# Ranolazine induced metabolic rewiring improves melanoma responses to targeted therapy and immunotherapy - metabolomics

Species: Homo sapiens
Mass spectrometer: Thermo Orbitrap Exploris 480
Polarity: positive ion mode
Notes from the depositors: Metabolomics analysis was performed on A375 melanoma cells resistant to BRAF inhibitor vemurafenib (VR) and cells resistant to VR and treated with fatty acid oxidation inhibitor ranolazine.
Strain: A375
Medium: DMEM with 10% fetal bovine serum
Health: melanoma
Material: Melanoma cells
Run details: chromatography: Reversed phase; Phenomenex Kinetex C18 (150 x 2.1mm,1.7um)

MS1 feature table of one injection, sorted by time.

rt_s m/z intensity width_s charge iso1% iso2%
1 105.520 7.0e5 4 - - -
1 150.996 8.0e4 2 - - -
2 99.012 8.9e5 2 - - -
2 180.990 8.5e5 4 - - -
2 140.962 5.3e5 4 - - -
2 328.915 5.1e5 2 - - -
2 90.005 4.8e5 3 - - -
2 305.899 4.6e5 2 - - -
2 188.000 3.9e5 5 - - -
2 181.988 3.6e5 3 - - -
2 97.969 3.6e5 4 - - -
2 112.967 3.2e5 3 - - -
2 227.407 3.0e5 1 - - -
2 200.000 3.0e5 5 - - -
2 114.964 2.7e5 4 - - -
2 318.887 1.7e5 5 - - -
2 77.001 1.5e5 3 - - -
2 264.873 1.5e5 2 - - -
2 125.964 1.4e5 1 - - -
2 100.932 1.3e5 3 - - -
2 246.862 1.3e5 2 - - -
2 96.515 1.1e5 2 - - -
2 101.012 1.1e5 3 - - -
2 201.991 1.0e5 5 - - -
2 183.982 9.7e4 3 - - -
2 78.499 9.1e4 2 - - -
2 318.792 8.3e4 1 - - -
2 326.920 7.0e4 2 - - -
2 160.970 7.0e4 5 - - -
2 270.887 6.8e4 3 - - -
2 118.029 6.8e4 4 - - -
2 125.530 6.3e4 6 - - -
2 153.993 6.2e4 1 - - -
2 225.196 5.8e4 35 - - -
2 139.963 8.3e5 4 - - -
2 126.972 7.1e5 6 - - -
2 285.894 3.0e5 2 - - -
2 142.959 3.0e5 5 - - -
2 113.029 2.9e5 2 - - -
2 119.029 2.0e5 2 - - -
